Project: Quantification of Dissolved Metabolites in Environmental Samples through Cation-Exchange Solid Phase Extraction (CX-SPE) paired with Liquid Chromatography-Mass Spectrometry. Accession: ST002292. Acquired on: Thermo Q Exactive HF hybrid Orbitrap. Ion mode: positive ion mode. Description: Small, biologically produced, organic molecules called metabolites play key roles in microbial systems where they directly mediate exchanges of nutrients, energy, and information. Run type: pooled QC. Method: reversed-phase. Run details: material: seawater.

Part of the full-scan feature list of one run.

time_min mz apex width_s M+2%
11.27 104.031 8.7e5 392 -
11.30 306.291 1.6e6 4 2
11.30 390.285 6.1e5 6 -
11.31 208.040 4.1e6 432 -
11.31 180.045 3.2e6 401 -
11.65 198.011 8.4e5 460 -
11.87 420.332 1.3e6 3 3
11.87 425.288 9.1e5 3 -
12.05 406.217 5.0e5 5 6
12.17 122.547 2.2e7 441 -
12.24 382.311 3.2e6 3 3
12.24 406.217 2.0e6 3 4
12.24 451.275 5.2e5 3 6
12.29 284.295 2.2e6 3 2
12.35 310.311 5.4e5 3 -
12.51 310.311 3.2e6 6 2
12.64 110.020 4.5e6 413 -
12.66 188.062 3.4e6 10 -
12.66 171.149 1.7e6 38 -
12.66 208.575 1.4e6 10 -
12.67 395.277 5.1e5 3 -
12.69 228.196 8.2e5 4 -
12.69 338.342 9.3e5 16 -
12.71 123.049 2.4e6 440 -
12.73 124.544 6.1e5 430 -
12.74 336.326 6.7e5 3 -
12.75 111.021 5.6e5 40 -
12.92 312.326 1.1e6 5 -
12.92 338.342 2.7e6 3 3
13.05 675.677 9.5e5 2 12
13.05 229.675 6.1e5 3 -
13.05 321.315 5.0e5 3 -
13.05 338.342 5.5e7 3 3
13.05 111.040 3.2e6 343 -
13.05 250.188 1.9e6 3 -
13.05 111.021 6.1e5 11 -
13.05 196.017 5.4e5 390 -
13.06 391.284 6.0e5 3 -
13.15 364.358 1.6e6 4 3
13.44 366.374 1.1e6 3 3
13.46 340.358 6.9e5 3 -
13.55 366.373 8.7e5 3 3
13.55 111.021 6.1e5 24 -
13.59 111.021 5.7e5 2 -
13.63 111.021 5.6e5 2 -
13.69 111.021 6.3e5 20 -
13.84 531.408 9.8e5 3 6
14.23 536.166 8.3e5 3 28
14.30 111.021 6.4e5 100 -
14.39 537.536 1.4e6 4 7
14.46 131.534 5.7e5 216 -
14.59 532.440 6.8e6 3 5
14.59 537.395 3.7e6 3 6
14.59 515.413 3.7e6 3 5
14.59 560.471 1.9e6 3 6
14.59 92.037 9.4e5 382 -
14.59 614.518 5.9e5 3 9
14.63 512.504 1.1e6 5 6
14.70 610.185 6.8e5 3 32
14.74 565.567 1.1e6 4 8
14.85 708.512 6.5e5 3 11
14.85 663.454 1.5e6 3 11
14.85 680.481 1.2e6 3 12
15.22 540.536 9.7e5 6 -
15.28 647.460 5.3e5 3 12
15.73 100.113 5.0e6 480 -
17.09 282.131 6.3e5 137 -
17.91 225.196 2.8e6 237 -
17.97 111.092 3.2e7 2 -
17.97 151.098 4.6e6 2 -
17.97 138.103 3.2e6 2 -
17.97 128.118 2.9e6 1 -
17.97 150.103 2.5e6 2 -
17.97 165.114 2.3e6 2 -
17.97 128.082 1.7e6 2 -
17.97 114.103 1.5e6 1 -
17.97 125.108 1.5e6 1 -
17.97 178.109 1.4e6 2 -
17.97 190.109 1.3e6 2 -
17.97 152.118 1.3e6 1 25
17.97 140.118 1.1e6 1 -
17.97 180.150 1.0e6 1 -
17.97 166.134 9.5e5 1 -
17.97 194.140 8.8e5 1 -
17.97 179.129 8.3e5 1 -
17.97 129.102 8.0e5 1 -
17.97 154.134 8.0e5 1 -
17.97 114.092 7.1e5 2 -
17.97 181.145 7.0e5 1 -
17.97 182.165 6.9e5 1 -
17.97 123.092 6.4e5 2 -
17.97 137.107 6.2e5 2 -
17.97 206.140 6.1e5 1 -
17.97 96.081 6.0e5 2 -
17.97 220.156 5.9e5 1 -
17.97 169.145 5.6e5 1 -
17.97 164.118 5.4e5 2 -
17.97 204.124 5.2e5 2 -
17.97 191.129 5.0e5 1 -
17.97 222.171 5.0e5 1 -
17.97 139.123 1.0e6 1 -
17.97 141.102 5.8e5 1 -
17.97 180.124 5.2e5 2 -
17.98 174.090 7.9e5 2 -
17.99 182.985 3.7e6 1 -
17.99 169.977 1.4e6 1 -
17.99 138.995 1.4e6 1 -
17.99 137.988 8.2e5 1 -
